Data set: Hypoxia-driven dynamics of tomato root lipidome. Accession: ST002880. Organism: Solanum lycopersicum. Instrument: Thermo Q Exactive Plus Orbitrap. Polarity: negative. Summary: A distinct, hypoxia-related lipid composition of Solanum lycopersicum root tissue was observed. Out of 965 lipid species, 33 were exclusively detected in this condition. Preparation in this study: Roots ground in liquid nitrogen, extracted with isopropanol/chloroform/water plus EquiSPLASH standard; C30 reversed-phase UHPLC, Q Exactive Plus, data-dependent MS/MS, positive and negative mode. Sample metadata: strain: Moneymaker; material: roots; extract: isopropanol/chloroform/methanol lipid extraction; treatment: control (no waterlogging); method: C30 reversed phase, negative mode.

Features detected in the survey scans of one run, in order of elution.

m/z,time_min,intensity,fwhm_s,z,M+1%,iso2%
112.9801,31.18,2.1e5,91,-,-,-
100.9322,31.23,3.6e5,10,-,-,-
295.1817,31.23,9.6e4,211,-,-,-
252.8771,31.26,9.8e4,264,-,-,-
132.9222,31.31,5.4e5,47,-,-,-
218.8168,31.31,2.5e5,152,-,-,-
132.9222,31.39,6.2e5,13,-,-,-
273.8273,31.42,6.3e5,165,-,-,-
145.0495,31.42,4.6e5,313,-,-,-
359.1898,31.42,3.4e5,463,-,-,-
416.2276,31.42,2.3e5,530,-,-,-
277.8213,31.45,2.2e5,136,-,-,-
395.1661,31.53,1.1e5,120,-,-,-
368.9616,31.66,1.1e5,376,-,-,-
275.8242,31.74,6.3e5,164,-,-,-
113.0238,31.77,1.5e5,21,-,-,-
112.9977,31.80,8.5e4,18,-,-,-
112.9801,31.91,2.2e5,39,-,-,-
112.9446,31.91,1.9e5,42,-,-,-
415.2240,32.01,7.9e5,570,-,-,-
112.9452,32.04,1.9e5,18,-,-,-
132.9222,32.09,7.0e5,34,-,-,-
467.4470,32.09,8.0e4,131,-,-,-
112.9975,32.23,8.1e4,8,-,-,-
112.9802,32.28,2.5e5,34,-,-,-
158.8921,32.28,1.0e5,19,-,-,-
113.0229,32.31,2.8e5,39,-,-,-
132.9222,32.34,7.3e5,16,-,-,-
112.9803,32.45,2.4e5,19,-,-,-
158.8920,32.45,8.7e4,11,-,-,-
179.0553,32.53,8.3e4,530,-,-,-
100.9322,32.58,5.7e5,125,-,-,-
165.0184,32.58,1.0e5,509,-,-,-
112.9452,32.69,2.1e5,18,-,-,-
113.0241,32.77,1.4e5,24,-,-,-
354.2158,32.82,9.2e4,483,-,-,-
132.9222,32.85,7.9e5,29,-,-,-
158.8920,32.88,1.0e5,21,-,-,-
353.2124,32.90,3.0e5,693,-,-,-
112.9977,32.90,8.9e4,42,-,-,-
132.9222,32.93,7.4e5,18,-,-,-
113.0239,32.93,2.1e5,32,-,-,-
483.1958,33.01,7.9e4,28,-,-,-
112.9905,33.07,9.2e4,37,-,-,-
158.8920,33.07,9.1e4,8,-,-,-
112.9978,33.17,9.3e4,24,-,-,-
132.9222,33.23,7.4e5,6,-,-,-
205.8391,33.23,2.0e5,405,-,-,-
113.0229,33.26,3.3e5,24,-,-,-
112.9801,33.26,2.9e5,55,-,-,-
158.8920,33.26,1.0e5,8,-,-,-
158.8920,33.42,9.7e4,10,-,-,-
132.9222,33.44,7.5e5,19,-,-,-
112.9444,33.47,2.2e5,15,-,-,-
112.9801,33.50,3.0e5,31,-,-,-
158.8920,33.55,9.9e4,8,-,-,-
112.9976,33.55,8.9e4,19,-,-,-
112.9452,33.61,2.6e5,31,-,-,-
158.8920,33.66,9.9e4,11,-,-,-
225.0612,33.80,1.7e5,790,-,-,-
113.0227,33.82,3.3e5,19,-,-,-
132.9222,33.93,6.9e5,13,-,-,-
271.0161,33.96,8.2e5,568,-,-,-
152.0342,33.96,1.7e5,590,-,-,-
132.9222,34.07,7.1e5,13,-,-,-
158.8921,34.07,1.1e5,23,-,-,-
100.9322,34.09,5.7e5,34,-,-,-
112.9802,34.09,3.1e5,45,-,-,-
407.1688,34.09,2.4e5,372,-,-,-
132.9222,34.25,7.1e5,11,-,-,-
294.1794,34.25,7.9e4,283,-,-,-
119.1064,34.34,1.5e5,635,-,-,-
112.9457,34.39,2.7e5,10,-,-,-
112.9976,34.39,8.9e4,18,-,-,-
111.0074,34.39,8.4e4,389,-,-,-
112.9804,34.44,2.9e5,31,-,-,-
158.8920,34.44,1.1e5,19,-,-,-
145.0495,34.52,4.3e5,19,-,-,-
112.9443,34.52,2.4e5,13,-,-,-
158.8920,34.55,9.9e4,11,-,-,-
112.9804,34.58,2.7e5,18,-,-,-
112.9906,34.63,1.1e5,34,-,-,-
132.9222,34.69,7.1e5,18,-,-,-
100.9322,34.69,5.3e5,15,-,-,-
113.0231,34.69,3.7e5,31,-,-,-
112.9803,34.71,3.1e5,26,-,-,-
249.9780,34.71,2.7e5,492,-,-,-
207.8362,34.71,1.9e5,390,-,-,-
158.8920,34.74,1.1e5,6,-,-,-
103.0386,34.77,2.7e5,859,-,-,-
242.0822,34.82,8.9e4,479,-,-,-
112.9976,34.85,8.2e4,18,-,-,-
112.9976,34.96,8.4e4,19,-,-,-
112.9803,34.98,3.2e5,23,-,-,-
112.9452,35.01,2.7e5,29,-,-,-
113.0234,35.06,3.5e5,6,-,-,-
112.9875,35.06,3.2e5,89,-,-,-
132.9222,35.09,6.6e5,23,-,-,-
100.9322,35.14,5.2e5,37,-,-,-
113.0229,35.14,3.8e5,19,-,-,-
112.9974,35.14,9.8e4,15,-,-,-
112.9802,35.23,3.2e5,28,-,-,-
132.9222,35.39,6.7e5,16,-,-,-
132.9222,35.47,6.8e5,28,-,-,-
113.0236,35.50,3.7e5,11,-,-,-
207.1385,35.52,3.4e5,559,-,-,-
158.8921,35.52,1.1e5,19,-,-,-
239.0671,35.55,1.1e5,588,-,-,-
384.9354,35.58,6.6e5,439,-,-,-
138.0185,35.58,5.0e5,526,-,-,-
355.0737,35.58,8.1e4,128,-,-,-
112.9800,35.60,3.2e5,15,-,-,-
139.0025,35.60,1.4e5,841,-,-,-
100.9322,35.63,5.0e5,26,-,-,-
113.0230,35.85,3.7e5,28,-,-,-
112.9803,35.87,3.3e5,32,-,-,-
372.2269,35.90,8.1e4,364,-,-,-
132.9222,35.93,6.2e5,10,-,-,-
112.9975,35.95,1.3e5,11,-,-,-
132.9222,36.12,6.8e5,6,-,-,-
158.8920,36.12,1.2e5,16,-,-,-
100.9322,36.14,5.0e5,44,-,-,-
227.9815,36.22,1.5e5,460,-,-,-
113.0228,36.31,3.7e5,16,-,-,-
112.9456,36.33,3.0e5,34,-,-,-
194.0816,36.41,3.8e5,619,-,-,-
158.8921,36.44,1.2e5,13,-,-,-
112.9975,36.44,1.0e5,55,-,-,-
112.9804,36.47,3.4e5,50,-,-,-
132.9222,36.49,5.6e5,6,-,-,-
132.9222,36.66,6.4e5,29,-,-,-
112.9805,36.66,3.4e5,49,-,-,-
112.9443,36.66,2.6e5,10,-,-,-
158.8920,36.66,1.1e5,6,-,-,-
145.0495,36.68,4.6e5,105,-,-,-
113.0236,36.74,3.9e5,45,-,-,-
145.0859,36.79,2.0e5,1482,-,-,-
100.9322,36.93,4.9e5,13,-,-,-
158.8921,36.95,1.2e5,26,-,-,-
112.9803,37.03,3.7e5,50,-,-,-
112.9976,37.03,8.7e4,19,-,-,-
132.9222,37.06,6.2e5,11,-,-,-
100.9322,37.06,4.4e5,10,-,-,-
113.0228,37.17,3.9e5,24,-,-,-
483.2115,37.22,1.5e5,317,-,-,-
158.8921,37.30,1.2e5,24,-,-,-
112.9459,37.33,3.0e5,13,-,-,-
113.0228,37.39,3.5e5,8,-,-,-
112.9803,37.39,3.2e5,24,-,-,-
132.9222,37.41,5.9e5,18,-,-,-
173.1174,37.44,8.4e4,175,-,-,-
125.0231,37.49,9.6e4,727,-,-,-
132.9222,37.55,5.7e5,13,-,-,-
102.9553,37.55,9.1e4,355,-,-,-
112.9894,37.65,2.5e5,70,-,-,-
112.9906,37.65,9.2e4,66,-,-,-
112.9805,37.74,3.1e5,29,-,-,-
112.9975,37.74,8.7e4,26,-,-,-
113.0240,37.76,2.3e5,23,-,-,-
552.2022,37.79,5.5e5,279,-,-,-
100.9322,37.79,4.8e5,37,-,-,-
156.9800,37.79,1.2e5,63,-,-,-
112.9803,37.82,3.1e5,26,-,-,-
112.9459,37.90,2.9e5,23,-,-,-
413.8965,37.95,1.1e5,223,-,-,-
473.1825,37.98,1.3e5,306,-,-,-
132.9222,38.01,5.7e5,10,-,-,-
113.0229,38.01,3.7e5,21,-,-,-
112.9801,38.01,3.4e5,36,-,-,-
152.9948,38.01,9.2e4,358,-,-,-
158.8920,38.03,1.2e5,8,-,-,-
553.2051,38.03,1.1e5,235,-,-,-
112.9808,38.11,2.9e5,18,-,-,-
112.9976,38.11,9.2e4,13,-,-,-
158.8920,38.22,1.1e5,8,-,-,-
112.9883,38.25,3.3e5,405,-,-,-
162.0187,38.25,1.5e5,1088,-,-,-
132.9222,38.28,6.4e5,11,-,-,-
438.2093,38.30,2.5e5,334,-,-,-
367.9066,38.30,1.6e5,28,-,-,-
112.9977,38.30,9.2e4,24,-,-,-
112.9806,38.33,3.1e5,19,-,-,-
235.9258,38.36,6.8e5,462,-,-,-
597.1888,38.36,2.8e5,279,1,40,-
187.9410,38.36,1.2e5,16,-,-,-
233.9303,38.38,7.8e5,47,-,-,-
234.9291,38.38,7.7e5,23,-,-,-
230.9313,38.38,6.3e5,16,-,-,-
238.9320,38.38,5.8e5,16,-,-,-
204.9398,38.38,4.3e5,261,-,-,-
232.9296,38.38,4.0e5,24,-,-,-
235.9308,38.38,3.7e5,10,-,-,-
202.9391,38.38,3.3e5,241,-,-,-
198.9411,38.38,3.0e5,87,-,-,-
201.9402,38.38,2.6e5,330,-,-,-
114.9884,38.38,2.5e5,402,-,-,-
158.8920,38.38,2.1e5,15,-,-,-
200.9395,38.38,1.8e5,248,-,-,-
203.9403,38.38,1.8e5,36,-,-,-
127.0363,38.38,1.5e5,8,-,-,-
